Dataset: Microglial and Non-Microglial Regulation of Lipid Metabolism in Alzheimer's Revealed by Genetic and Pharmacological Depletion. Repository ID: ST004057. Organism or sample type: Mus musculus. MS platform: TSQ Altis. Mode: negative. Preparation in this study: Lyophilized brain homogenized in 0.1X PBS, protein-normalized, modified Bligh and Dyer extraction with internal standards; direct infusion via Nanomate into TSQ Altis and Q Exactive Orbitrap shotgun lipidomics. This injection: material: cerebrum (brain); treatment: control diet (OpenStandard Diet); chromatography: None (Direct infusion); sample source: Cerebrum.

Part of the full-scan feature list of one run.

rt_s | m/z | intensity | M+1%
22 | 970.5 | 2.0e4 | -
22 | 786.1 | 1.9e4 | -
22 | 757.0 | 1.9e4 | -
22 | 802.7 | 1.8e4 | -
22 | 682.7 | 1.6e4 | -
22 | 931.7 | 1.6e4 | -
22 | 896.6 | 1.5e4 | -
22 | 873.8 | 1.5e4 | -
22 | 715.0 | 1.4e4 | -
22 | 683.8 | 1.3e4 | -
22 | 501.1 | 2.8e4 | -
22 | 673.4 | 2.4e4 | -
22 | 626.7 | 2.3e4 | -
22 | 875.7 | 2.1e4 | -
22 | 759.6 | 2.0e4 | -
22 | 725.8 | 2.0e4 | -
22 | 651.3 | 1.9e4 | -
22 | 784.7 | 1.8e4 | -
22 | 652.5 | 1.8e4 | -
22 | 924.4 | 1.8e4 | -
22 | 932.8 | 1.6e4 | -
22 | 630.3 | 1.6e4 | -
23 | 679.5 | 4.3e4 | 48
23 | 853.5 | 2.8e4 | -
23 | 797.5 | 2.6e4 | 78
23 | 771.6 | 2.5e4 | -
23 | 830.7 | 2.4e4 | -
23 | 779.5 | 2.3e4 | -
23 | 877.7 | 2.2e4 | -
23 | 540.1 | 2.2e4 | -
23 | 811.7 | 2.2e4 | -
23 | 611.4 | 1.9e4 | -
23 | 965.1 | 1.7e4 | -
23 | 571.0 | 1.4e4 | -
23 | 904.7 | 6.3e4 | 41
23 | 995.5 | 5.7e4 | 71
23 | 950.7 | 5.5e4 | 52
23 | 952.6 | 5.4e4 | 32
23 | 500.7 | 2.8e4 | -
23 | 949.9 | 2.6e4 | -
23 | 959.3 | 2.5e4 | -
23 | 880.6 | 2.4e4 | -
23 | 505.9 | 2.3e4 | -
23 | 982.6 | 2.1e4 | 61
23 | 973.5 | 2.0e4 | -
23 | 851.8 | 2.0e4 | -
23 | 997.9 | 1.8e4 | 96
23 | 777.0 | 1.8e4 | -
23 | 758.6 | 1.8e4 | -
23 | 993.4 | 1.7e4 | -
23 | 992.7 | 1.7e4 | -
23 | 509.4 | 1.7e4 | -
23 | 956.6 | 1.5e4 | -
23 | 739.3 | 1.5e4 | -
23 | 757.8 | 1.5e4 | -
24 | 548.7 | 1.0e5 | -
24 | 538.8 | 8.6e4 | 54
24 | 542.8 | 7.8e4 | -
24 | 593.2 | 7.1e4 | 52
24 | 564.8 | 6.9e4 | 53
24 | 514.7 | 6.9e4 | 44
24 | 541.0 | 6.8e4 | -
24 | 537.6 | 6.5e4 | -
24 | 568.9 | 6.5e4 | -
24 | 523.8 | 6.2e4 | -
24 | 520.8 | 6.1e4 | -
24 | 591.5 | 6.0e4 | 45
24 | 588.9 | 5.9e4 | 34
24 | 524.8 | 5.8e4 | -
24 | 645.5 | 5.6e4 | -
24 | 612.2 | 5.4e4 | -
24 | 619.3 | 5.1e4 | -
24 | 559.8 | 5.1e4 | -
24 | 546.8 | 5.0e4 | -
24 | 527.2 | 4.8e4 | 49
24 | 633.5 | 4.6e4 | 36
24 | 535.4 | 4.3e4 | -
24 | 618.4 | 4.3e4 | -
24 | 621.9 | 4.3e4 | -
24 | 609.9 | 4.0e4 | -
24 | 615.3 | 4.0e4 | -
24 | 574.6 | 3.9e4 | -
24 | 562.9 | 3.9e4 | -
24 | 581.8 | 3.8e4 | -
24 | 521.7 | 3.8e4 | -
24 | 558.8 | 3.7e4 | -
24 | 582.9 | 3.7e4 | 57
24 | 575.9 | 3.7e4 | -
24 | 578.8 | 3.7e4 | -
24 | 547.8 | 3.6e4 | -
24 | 519.7 | 3.6e4 | -
24 | 563.8 | 3.5e4 | -
24 | 566.8 | 3.5e4 | -
24 | 650.9 | 3.5e4 | -
24 | 550.9 | 3.5e4 | -
24 | 554.3 | 3.5e4 | -
24 | 643.2 | 3.5e4 | -
24 | 606.9 | 3.4e4 | -
24 | 644.6 | 3.4e4 | -
24 | 610.8 | 3.4e4 | -
24 | 584.8 | 3.4e4 | -
24 | 769.5 | 3.3e4 | -
24 | 738.7 | 3.3e4 | 40
24 | 532.9 | 3.3e4 | -
24 | 526.2 | 3.2e4 | -
24 | 576.9 | 3.1e4 | -
24 | 631.6 | 3.0e4 | -
24 | 605.7 | 3.0e4 | -
24 | 551.9 | 2.9e4 | -
24 | 533.9 | 2.9e4 | -
24 | 622.8 | 2.9e4 | -
24 | 883.3 | 2.8e4 | -
24 | 588.2 | 2.8e4 | -
24 | 516.9 | 2.7e4 | -
24 | 513.0 | 2.6e4 | -
24 | 649.3 | 2.5e4 | -
24 | 620.7 | 2.5e4 | -
24 | 536.0 | 2.5e4 | -
24 | 639.8 | 2.4e4 | -
24 | 781.7 | 2.3e4 | -
24 | 575.1 | 2.3e4 | -
24 | 976.0 | 2.3e4 | 51
24 | 986.3 | 2.3e4 | -
24 | 775.6 | 2.2e4 | -
24 | 637.3 | 2.1e4 | -
24 | 513.9 | 2.1e4 | -
24 | 597.8 | 2.1e4 | -
24 | 604.9 | 2.1e4 | -
24 | 635.4 | 1.9e4 | -
24 | 636.5 | 1.9e4 | -
24 | 639.1 | 1.8e4 | -
24 | 809.6 | 1.8e4 | -
24 | 511.0 | 1.8e4 | -
24 | 511.8 | 1.6e4 | -
24 | 902.6 | 1.6e4 | -
24 | 503.7 | 1.6e4 | -
24 | 803.7 | 1.5e4 | -
24 | 798.8 | 1.5e4 | -
24 | 660.5 | 1.4e4 | -
24 | 900.5 | 1.3e4 | 41
24 | 750.3 | 4.2e4 | -
24 | 580.1 | 2.9e4 | -
24 | 667.0 | 2.6e4 | -
24 | 712.7 | 2.5e4 | -
24 | 819.6 | 2.3e4 | -
24 | 701.5 | 2.2e4 | 53
24 | 793.7 | 2.1e4 | -
24 | 702.8 | 2.1e4 | -
24 | 689.7 | 1.7e4 | -
24 | 965.8 | 1.7e4 | -
24 | 657.5 | 1.7e4 | -
24 | 659.5 | 1.6e4 | -
24 | 811.0 | 1.5e4 | -
24 | 510.3 | 1.5e4 | -
24 | 725.1 | 1.4e4 | -
24 | 946.6 | 1.4e4 | -
25 | 737.6 | 2.5e4 | -
25 | 577.8 | 2.3e4 | -
25 | 780.7 | 2.2e4 | 51
25 | 609.4 | 2.2e4 | -
25 | 930.0 | 2.0e4 | -
25 | 661.9 | 1.9e4 | -
25 | 627.7 | 1.6e4 | -
25 | 647.8 | 1.6e4 | -
25 | 979.5 | 1.6e4 | -
25 | 565.5 | 1.5e4 | -
25 | 720.6 | 1.5e4 | -
25 | 761.2 | 1.4e4 | -
25 | 967.2 | 1.4e4 | -
25 | 762.9 | 1.3e4 | -
25 | 518.9 | 2.6e4 | -
25 | 613.5 | 2.5e4 | -
25 | 713.8 | 2.4e4 | -
25 | 601.4 | 2.3e4 | -
25 | 927.8 | 2.2e4 | -
25 | 641.6 | 2.1e4 | -
25 | 813.7 | 1.9e4 | -
25 | 568.3 | 1.7e4 | -
25 | 670.6 | 1.7e4 | -
25 | 907.6 | 1.6e4 | -
25 | 964.1 | 1.4e4 | -
25 | 595.3 | 1.3e4 | -
26 | 863.9 | 3.1e4 | -
26 | 846.5 | 3.0e4 | -
26 | 718.0 | 2.2e4 | -
26 | 737.1 | 1.9e4 | -
26 | 745.7 | 3.3e4 | -
26 | 852.4 | 3.2e4 | -
26 | 555.1 | 2.9e4 | -
26 | 918.6 | 2.7e4 | -
26 | 599.0 | 2.5e4 | -
26 | 964.7 | 2.0e4 | -
26 | 820.8 | 2.0e4 | -
26 | 674.0 | 1.5e4 | -
27 | 655.2 | 3.7e4 | -
27 | 602.6 | 2.4e4 | -
27 | 989.5 | 1.9e4 | 48
27 | 859.6 | 1.8e4 | -
27 | 636.9 | 1.5e4 | -
27 | 799.4 | 1.5e4 | -
27 | 781.4 | 1.4e4 | -
27 | 727.1 | 1.4e4 | -
27 | 907.9 | 2.6e4 | -
27 | 851.6 | 2.0e4 | -
27 | 617.2 | 1.4e4 | -
28 | 744.9 | 2.5e4 | -
28 | 650.6 | 2.4e4 | -
28 | 923.7 | 2.3e4 | -
28 | 614.6 | 2.3e4 | -
28 | 579.2 | 2.1e4 | -
28 | 533.4 | 1.9e4 | -
28 | 991.0 | 1.6e4 | -
28 | 624.2 | 1.4e4 | -
28 | 888.6 | 2.6e5 | 63
28 | 890.7 | 2.1e5 | 28
28 | 874.6 | 1.7e5 | -
28 | 832.6 | 1.3e5 | -
28 | 848.7 | 1.1e5 | -
28 | 968.7 | 9.8e4 | 90
28 | 872.6 | 9.6e4 | -
28 | 873.5 | 9.1e4 | -
28 | 892.5 | 9.0e4 | 20
28 | 934.6 | 7.0e4 | 74
28 | 840.5 | 6.9e4 | 82
28 | 974.5 | 6.9e4 | -
28 | 936.4 | 6.8e4 | -
28 | 876.7 | 6.4e4 | -
28 | 967.4 | 5.7e4 | -
28 | 847.7 | 5.4e4 | -
28 | 930.7 | 5.1e4 | -
28 | 972.3 | 4.8e4 | -
28 | 938.6 | 4.4e4 | -
28 | 942.7 | 4.3e4 | -
28 | 954.7 | 4.2e4 | 47
28 | 953.4 | 3.8e4 | -
28 | 932.7 | 3.7e4 | -
28 | 831.7 | 3.4e4 | -
28 | 500.9 | 3.1e4 | -
28 | 948.8 | 3.0e4 | -
28 | 994.8 | 2.9e4 | -
28 | 515.8 | 2.8e4 | -
28 | 526.6 | 2.6e4 | -
28 | 909.5 | 2.2e4 | -
28 | 962.5 | 2.1e4 | -
28 | 870.7 | 2.0e4 | -
28 | 723.7 | 1.9e4 | -
28 | 917.7 | 1.8e4 | -
28 | 703.8 | 1.5e4 | -
28 | 740.6 | 1.4e4 | -
29 | 586.5 | 4.7e4 | 48
29 | 563.6 | 2.4e4 | -
29 | 725.6 | 2.1e4 | -
29 | 627.1 | 1.7e4 | -
29 | 866.7 | 3.1e4 | -
29 | 700.5 | 2.4e4 | -
29 | 730.5 | 2.1e4 | -
29 | 900.7 | 1.9e4 | -
29 | 673.6 | 1.7e4 | -
29 | 512.6 | 1.3e4 | -
29 | 530.7 | 1.3e4 | -
